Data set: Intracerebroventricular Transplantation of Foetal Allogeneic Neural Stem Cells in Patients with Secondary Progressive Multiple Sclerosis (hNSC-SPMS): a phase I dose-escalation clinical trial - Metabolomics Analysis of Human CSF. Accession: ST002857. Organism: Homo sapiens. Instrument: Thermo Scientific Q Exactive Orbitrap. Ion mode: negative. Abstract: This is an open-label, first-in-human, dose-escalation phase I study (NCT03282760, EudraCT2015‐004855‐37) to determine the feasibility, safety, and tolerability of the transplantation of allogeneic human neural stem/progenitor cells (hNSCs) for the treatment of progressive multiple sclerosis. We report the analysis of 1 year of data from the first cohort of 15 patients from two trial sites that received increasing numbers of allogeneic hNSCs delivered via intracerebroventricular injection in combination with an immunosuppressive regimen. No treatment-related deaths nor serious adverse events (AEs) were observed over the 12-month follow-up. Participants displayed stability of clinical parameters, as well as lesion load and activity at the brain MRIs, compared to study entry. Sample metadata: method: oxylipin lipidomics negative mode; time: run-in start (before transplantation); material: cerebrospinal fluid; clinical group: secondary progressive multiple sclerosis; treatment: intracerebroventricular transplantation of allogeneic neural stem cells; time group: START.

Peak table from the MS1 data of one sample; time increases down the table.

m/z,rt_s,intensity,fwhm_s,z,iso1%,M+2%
240.9815,46,2.7e5,4,-,-,-
115.9194,46,1.7e5,5,-,-,-
252.9012,46,1.1e5,3,-,-,-
110.9247,46,9.9e4,5,-,-,-
312.7970,46,5.7e4,3,-,-,-
254.8983,47,1.1e5,2,-,-,-
185.9806,47,1.1e5,4,-,-,-
171.0056,47,7.5e4,20,-,-,-
244.8695,47,5.4e4,2,-,-,-
156.8943,47,1.2e5,4,-,-,-
242.9787,47,8.3e4,3,-,-,-
178.8581,47,7.5e4,4,-,-,-
158.8920,47,4.5e4,3,-,-,-
234.8405,47,4.0e4,2,-,-,-
136.8905,47,3.1e5,3,-,-,-
170.8323,47,2.2e5,3,-,-,-
166.8346,47,1.5e5,3,-,-,-
154.8974,47,1.5e5,4,-,-,-
339.8976,47,1.3e5,3,-,-,-
172.8292,47,1.3e5,3,-,-,-
168.8353,47,1.3e5,3,-,-,-
480.6380,47,9.2e4,3,-,-,-
114.9327,47,7.3e4,5,-,-,-
355.8925,47,7.0e4,4,-,-,-
203.0075,47,6.6e4,2,-,-,-
556.5706,47,5.5e4,3,-,-,-
228.9523,47,5.4e4,3,-,-,-
174.8281,47,5.2e4,2,-,-,-
343.8918,47,5.1e4,2,-,-,-
656.5130,47,4.2e4,3,-,-,-
137.8907,47,4.1e4,2,-,-,-
190.8442,47,3.3e4,2,-,-,-
246.8063,48,3.0e5,3,1,13,64
155.8646,48,2.8e5,2,-,-,-
305.9181,48,2.5e5,4,-,-,-
244.8092,48,1.7e5,4,-,-,-
161.8414,48,1.4e5,4,-,-,-
341.8945,48,1.3e5,3,-,-,-
308.7593,48,1.3e5,3,-,-,-
302.7681,48,1.2e5,3,-,-,-
135.8936,48,1.1e5,3,-,-,-
362.7238,48,1.0e5,3,-,-,-
180.8587,48,1.0e5,4,-,-,-
364.7206,48,9.5e4,3,-,-,-
168.8313,48,8.7e4,5,-,-,-
177.8591,48,7.1e4,4,-,-,-
482.6351,48,7.0e4,3,-,-,-
287.9260,48,5.4e4,2,-,-,-
552.5761,48,5.3e4,2,-,-,-
366.7176,48,5.2e4,3,-,-,-
146.0448,48,4.7e4,6,-,-,-
307.9150,48,4.7e4,1,-,-,-
227.9993,48,4.5e4,3,-,-,-
672.4877,48,4.5e4,2,-,-,-
208.9852,48,4.4e4,3,-,-,-
752.4381,48,4.3e4,3,-,-,-
670.4900,48,4.3e4,2,-,-,-
494.6180,48,4.2e4,2,-,-,-
514.6123,48,4.2e4,3,-,-,-
179.8594,48,4.1e4,3,-,-,-
112.9867,48,3.5e4,2,-,-,-
262.7840,48,2.8e5,3,-,-,-
304.7651,48,2.6e5,3,-,-,-
306.7623,48,2.6e5,3,-,-,-
167.8333,48,2.4e5,5,-,-,-
257.8191,48,2.2e5,3,-,-,-
255.8221,48,2.1e5,4,-,-,-
217.8656,48,2.0e5,3,-,-,-
308.0987,48,1.8e5,13,-,-,-
264.7811,48,1.8e5,3,-,-,-
260.7869,48,1.5e5,3,-,-,-
257.8368,48,1.4e5,2,-,-,-
219.8626,48,1.3e5,3,-,-,-
219.8450,48,1.2e5,5,-,-,-
422.6794,48,9.5e4,3,-,-,-
320.7427,48,9.3e4,3,-,-,-
221.8420,48,8.9e4,4,-,-,-
157.8620,48,8.7e4,7,-,-,-
554.5736,48,8.4e4,2,-,-,-
540.5936,48,8.1e4,3,-,-,-
250.8005,48,7.7e4,3,-,-,-
538.5966,48,7.6e4,3,-,-,-
172.8415,48,7.6e4,2,-,-,-
259.8161,48,7.5e4,3,-,-,-
322.7398,48,7.1e4,3,-,-,-
154.8677,48,6.8e4,1,-,-,-
174.8601,48,6.7e4,5,-,-,-
536.5995,48,6.6e4,2,-,-,-
424.6766,48,6.3e4,3,-,-,-
526.7737,48,6.3e4,5,-,-,-
420.6824,48,6.3e4,3,-,-,-
159.8442,48,6.2e4,3,-,-,-
118.9256,48,6.2e4,6,-,-,-
174.8386,48,6.2e4,2,-,-,-
266.7785,48,6.1e4,3,-,-,-
478.6410,48,6.1e4,3,-,-,-
496.6149,48,5.8e4,3,-,-,-
612.5318,48,5.7e4,3,-,-,-
188.8471,48,5.3e4,3,-,-,-
318.7457,48,5.3e4,3,-,-,-
204.8248,48,5.1e4,2,-,-,-
614.5301,48,5.0e4,3,-,-,-
584.7329,48,5.0e4,5,-,-,-
380.6981,48,4.8e4,2,-,-,-
360.7266,48,4.7e4,2,-,-,-
440.6547,48,4.4e4,2,-,-,-
542.5911,48,4.4e4,2,-,-,-
176.8578,48,4.2e4,4,-,-,-
310.7564,48,4.2e4,1,-,-,-
186.8498,48,4.1e4,2,-,-,-
528.7707,48,4.0e4,3,-,-,-
596.5559,48,3.9e4,2,-,-,-
484.6320,48,3.2e4,2,-,-,-
177.8439,48,3.0e5,5,-,-,-
158.8457,48,2.5e5,4,-,-,-
148.8627,48,1.4e5,3,-,-,-
181.8382,48,1.1e5,5,-,-,-
197.5161,48,1.0e5,3,-,-,-
232.9881,48,9.1e4,5,-,-,-
251.8635,48,8.5e4,2,-,-,-
195.5237,48,8.4e4,3,-,-,-
253.8604,48,7.2e4,2,-,-,-
169.8333,48,6.1e4,4,-,-,-
438.6566,48,6.0e4,3,-,-,-
436.6596,48,5.4e4,3,-,-,-
290.0882,48,5.2e4,5,-,-,-
498.6120,48,4.7e4,3,-,-,-
182.8608,48,4.7e4,3,-,-,-
294.8244,48,4.6e4,4,-,-,-
143.8640,48,4.5e4,4,-,-,-
340.7363,48,4.4e4,4,-,-,-
404.6865,48,4.2e4,4,-,-,-
467.7494,48,3.7e4,3,-,-,-
340.7117,48,3.0e4,4,-,-,-
179.8410,49,2.9e5,4,-,-,-
161.8488,49,1.5e5,4,-,-,-
209.8333,49,1.3e5,4,-,-,-
198.0974,49,1.3e5,2,-,-,-
196.0963,49,1.0e5,2,-,-,-
250.9543,49,7.6e4,5,-,-,-
200.0990,49,6.3e4,2,-,-,-
524.7766,49,4.5e4,5,-,-,-
199.5091,49,4.3e4,4,-,-,-
378.7009,49,3.7e4,2,-,-,-
338.7149,49,3.1e4,3,-,-,-
163.8458,49,1.5e5,4,-,-,-
147.9372,49,7.8e4,4,-,-,-
141.8670,49,5.4e4,4,-,-,-
527.7055,49,4.4e4,3,-,-,-
173.1035,49,4.0e4,5,-,-,-
464.6420,49,3.8e4,4,-,-,-
171.8304,49,3.4e4,3,-,-,-
317.8558,49,5.8e4,11,-,-,-
373.8175,49,5.1e4,4,-,-,-
525.7083,49,4.9e4,4,-,-,-
337.8669,49,4.6e4,9,-,-,-
523.7112,49,4.2e4,2,-,-,-
355.8553,49,4.0e4,3,-,-,-
100.9979,49,3.9e4,3,-,-,-
226.8159,49,3.3e4,3,-,-,-
319.8786,49,3.0e4,3,-,-,-
315.8845,50,2.8e5,4,-,-,-
281.9051,50,2.8e5,13,-,-,-
317.8815,50,1.9e5,4,-,-,-
353.8583,50,1.1e5,4,-,-,-
275.9574,50,1.0e5,5,-,-,-
351.8613,50,1.0e5,4,-,-,-
315.8587,50,9.8e4,4,-,-,-
159.8776,50,7.0e4,5,-,-,-
277.9126,50,6.5e4,11,-,-,-
280.9112,50,5.6e4,11,-,-,-
395.8251,50,4.8e4,4,-,-,-
453.7840,50,4.6e4,3,-,-,-
234.8686,50,4.4e4,15,-,-,-
397.8219,50,4.3e4,4,-,-,-
623.9548,50,3.4e4,3,-,-,-
433.7725,50,3.4e4,3,-,-,-
243.7903,50,3.0e4,2,-,-,-
731.1769,50,2.8e4,3,-,-,-
241.7931,50,4.4e4,4,-,-,-
375.8141,50,4.4e4,4,-,-,-
292.8275,50,3.7e4,5,-,-,-
236.8657,50,3.2e4,8,-,-,-
419.8043,50,2.9e4,2,-,-,-
410.7432,50,2.8e4,2,-,-,-
339.8636,50,2.6e4,2,-,-,-
212.8861,50,2.6e4,3,-,-,-
226.0238,50,2.2e4,2,-,-,-
161.8747,50,4.9e4,4,-,-,-
129.8661,51,9.6e4,7,-,-,-
123.8766,51,4.9e4,6,-,-,-
296.8903,51,4.4e4,3,-,-,-
585.9812,51,3.4e4,3,-,-,-
298.8874,51,3.1e4,2,-,-,-
230.8997,51,2.7e4,2,-,-,-
158.8922,51,2.2e4,2,-,-,-
159.8591,51,4.4e4,5,-,-,-
238.9315,51,4.1e4,2,-,-,-
104.9525,51,3.4e4,2,-,-,-
587.9787,51,3.2e4,4,-,-,-
199.8729,51,3.2e4,2,-,-,-
170.8699,51,3.0e4,3,-,-,-
187.8729,51,2.7e4,2,-,-,-
743.1397,51,2.4e4,2,-,-,-
132.9663,52,1.1e5,2,-,-,-
132.8668,52,2.3e5,5,-,-,-
119.0338,52,2.2e5,7,-,-,-
240.0492,52,2.2e5,1,-,-,-
243.0623,52,2.1e5,2,-,-,-
267.0738,52,2.1e5,1,-,-,-
279.0394,52,1.8e5,3,-,-,-
187.0218,52,1.5e5,3,-,-,-
103.9189,52,1.4e5,49,-,-,-
134.8641,52,1.3e5,3,-,-,-
133.0509,52,1.3e5,27,-,-,-
187.9773,52,1.2e5,1,-,-,-
457.9408,52,9.2e4,5,-,-,-
136.8622,52,6.8e4,4,-,-,-
289.9736,52,6.6e4,3,-,-,-
435.9586,52,5.1e4,8,-,-,-
169.8986,52,3.7e4,2,-,-,-
365.1357,53,3.2e5,1,1,19,-
129.0182,53,2.7e5,3,-,-,-
122.8930,53,2.7e5,13,-,-,-
185.9934,53,2.6e5,1,-,-,-
180.0660,53,2.6e5,2,-,-,-
130.0863,53,2.6e5,3,-,-,-
333.9634,53,2.6e5,3,-,-,-
215.8862,53,2.5e5,5,-,-,-
178.9197,53,2.4e5,5,-,-,-
325.0657,53,2.3e5,2,-,-,-
130.0499,53,2.3e5,2,-,-,-
242.0670,53,2.3e5,2,-,-,-
235.9180,53,2.2e5,13,-,-,-
375.0262,53,2.2e5,1,-,-,-
199.9409,53,2.2e5,42,-,-,-
243.9681,53,2.2e5,1,-,-,-
409.0105,53,2.2e5,1,-,-,-
276.0856,53,2.1e5,2,-,-,-
173.0086,53,2.1e5,3,-,-,-
413.9040,53,1.9e5,4,-,-,-
260.0778,53,1.7e5,2,-,-,-
551.1484,53,1.6e5,2,1,43,-
202.0719,53,1.6e5,2,-,-,-
230.0128,53,1.4e5,2,-,-,-
258.9968,53,1.4e5,2,-,-,-
123.9009,53,1.4e5,28,-,-,-
203.0138,53,1.4e5,2,-,-,-
160.0607,53,1.3e5,1,-,-,-
245.9833,53,1.3e5,2,-,-,-
171.9462,53,1.3e5,3,-,-,-
282.0598,53,1.3e5,2,-,-,-
313.0526,53,1.2e5,1,-,-,-
261.0414,53,1.2e5,2,-,-,-
292.9428,53,1.2e5,2,-,-,-
371.0107,53,1.1e5,2,-,-,-
257.0759,53,9.8e4,3,-,-,-
466.9691,53,9.7e4,2,-,-,-
173.9619,53,9.5e4,1,-,-,-
187.0415,53,9.4e4,1,-,-,-
213.0014,53,9.1e4,11,-,-,-
124.8900,53,8.9e4,13,-,-,-
325.0157,53,8.7e4,3,-,-,-
218.1033,53,8.6e4,2,-,-,-
187.9904,53,8.2e4,2,-,-,-
293.0551,53,8.2e4,1,-,-,-
180.9168,53,7.6e4,4,-,-,-
381.0398,53,7.4e4,2,-,-,-
208.9829,53,7.3e4,3,-,-,-
318.9527,53,7.2e4,3,-,-,-
197.0676,53,7.1e4,2,-,-,-
440.0597,53,7.0e4,2,-,-,-
269.0882,53,7.0e4,2,-,-,-
144.0657,53,6.8e4,3,-,-,-
432.9848,53,6.7e4,2,-,-,-
269.9422,53,6.6e4,2,-,-,-
415.9007,53,6.6e4,3,-,-,-
205.0349,53,6.5e4,2,-,-,-
258.9585,53,6.4e4,2,-,-,-
155.9508,53,6.3e4,2,-,-,-
423.0945,53,6.3e4,1,-,-,-
479.9227,53,6.1e4,7,-,-,-
237.0021,53,6.1e4,2,-,-,-
383.0243,53,6.1e4,2,-,-,-
294.9398,53,6.0e4,2,-,-,-
327.0678,53,6.0e4,1,-,-,-
238.0253,53,5.7e4,1,-,-,-
303.0339,53,5.7e4,2,-,-,-
142.0500,53,5.6e4,13,-,-,-
347.9786,53,5.6e4,4,-,-,-
269.0261,53,5.3e4,3,-,-,-
114.9351,53,5.1e4,4,-,-,-
207.9227,53,5.1e4,13,-,-,-
432.1265,53,5.1e4,2,-,-,-
169.0611,53,5.0e4,62,-,-,-
335.9607,53,4.9e4,3,-,-,-
117.0179,53,4.6e4,11,-,-,-
438.9980,53,4.6e4,1,-,-,-
263.0089,53,4.6e4,2,-,-,-
199.0222,53,4.5e4,2,-,-,-
252.9799,53,4.5e4,2,-,-,-
257.9002,53,4.4e4,7,-,-,-
155.0453,53,4.4e4,21,-,-,-
260.9939,53,4.1e4,1,-,-,-
250.9756,53,4.1e4,5,-,-,-
382.9744,53,4.0e4,2,-,-,-
247.0438,53,3.9e4,1,-,-,-
116.0341,53,3.8e4,8,-,-,-
187.0718,53,3.8e4,2,-,-,-
166.9485,53,3.7e4,5,-,-,-
427.0109,53,3.7e4,2,-,-,-
237.0076,53,3.3e4,3,-,-,-
162.9950,53,1.8e5,3,-,-,-
222.0301,53,1.7e5,3,-,-,-
181.9180,53,1.4e5,7,-,-,-
326.9842,53,1.2e5,3,-,-,-
316.9558,53,1.1e5,2,-,-,-
232.0591,53,1.1e5,3,-,-,-
204.9413,53,1.1e5,3,-,-,-
320.8593,53,9.0e4,3,-,-,-
227.9048,53,8.1e4,3,-,-,-
262.9005,53,7.2e4,3,-,-,-
376.9114,53,6.7e4,2,-,-,-
206.9383,53,6.2e4,3,-,-,-
374.9148,53,5.8e4,3,-,-,-
229.9018,53,5.3e4,3,-,-,-
134.0461,53,4.6e4,79,-,-,-
359.8489,53,4.6e4,11,-,-,-
386.9397,53,4.3e4,2,-,-,-
188.0456,53,3.9e4,3,-,-,-
257.9839,53,3.9e4,2,-,-,-
229.0691,54,1.5e5,3,-,-,-
322.8563,54,1.2e5,3,-,-,-
369.9608,54,1.0e5,4,-,-,-
177.0221,54,9.9e4,2,-,-,-
264.8976,54,7.4e4,3,-,-,-
237.9150,54,7.1e4,14,-,-,-
330.8883,54,6.4e4,5,-,-,-
272.9294,54,6.3e4,5,-,-,-
182.9065,54,6.2e4,11,-,-,-
332.8852,54,6.1e4,5,-,-,-
471.8626,54,5.9e4,5,-,-,-
384.9427,54,5.7e4,3,-,-,-
183.9152,54,5.2e4,5,-,-,-
324.8534,54,5.1e4,3,-,-,-
198.9243,54,4.9e4,5,-,-,-
219.0885,54,4.9e4,24,-,-,-
193.0726,54,4.8e4,23,-,-,-
473.8597,54,4.7e4,3,-,-,-
205.0979,54,4.4e4,2,-,-,-
274.9264,54,4.2e4,5,-,-,-
286.9346,54,3.8e4,4,-,-,-
427.9195,54,3.6e4,1,-,-,-
537.8816,54,3.5e4,4,-,-,-
217.8950,54,3.1e4,2,-,-,-
166.0614,54,1.0e5,25,-,-,-
217.8836,54,7.6e4,7,-,-,-
253.8609,54,6.4e4,4,-,-,-
192.9355,54,4.6e4,6,-,-,-
207.0884,54,4.6e4,62,-,-,-
138.0299,54,3.9e4,6,-,-,-
337.0134,54,3.6e4,3,-,-,-
163.0507,54,3.3e4,5,-,-,-
510.8519,54,3.0e4,3,-,-,-
164.8386,54,1.6e5,6,-,-,-
227.0535,54,1.1e5,3,-,-,-
180.9202,54,5.8e4,7,-,-,-
192.9169,54,4.1e4,13,-,-,-
184.9036,54,4.0e4,11,-,-,-
342.9138,54,3.8e4,3,-,-,-
190.0617,54,3.7e4,10,-,-,-
196.0723,54,3.0e4,4,-,-,-
182.9163,54,2.9e4,3,-,-,-
162.8416,55,1.8e5,5,-,-,-
171.0267,55,1.6e5,69,-,-,-
121.0508,55,1.5e5,27,-,-,-
172.9980,55,1.4e5,3,-,-,-
282.9582,55,6.9e4,7,-,-,-
154.9179,55,5.8e4,18,-,-,-
183.0268,55,5.6e4,3,-,-,-
350.9456,55,5.5e4,7,-,-,-
340.9166,55,4.8e4,8,-,-,-
120.8984,55,3.5e4,5,-,-,-
119.9458,55,3.1e4,11,-,-,-
574.1108,55,3.0e4,2,-,-,-
136.0506,55,2.5e5,24,-,-,-
125.0345,55,1.7e5,31,-,-,-
137.0347,55,1.1e5,12,-,-,-
189.0776,55,1.0e5,25,-,-,-
144.0557,55,7.9e4,66,-,-,-
108.0191,55,7.5e4,65,-,-,-
123.0188,55,5.3e4,20,-,-,-
173.0460,55,5.1e4,10,-,-,-
174.9951,55,4.6e4,2,-,-,-
176.0460,55,3.9e4,8,-,-,-
220.8709,55,3.8e4,7,-,-,-
232.0839,55,3.3e4,3,-,-,-
186.0667,55,2.9e4,3,-,-,-
130.0400,55,3.2e5,70,-,-,-
121.0396,55,1.7e5,62,-,-,-
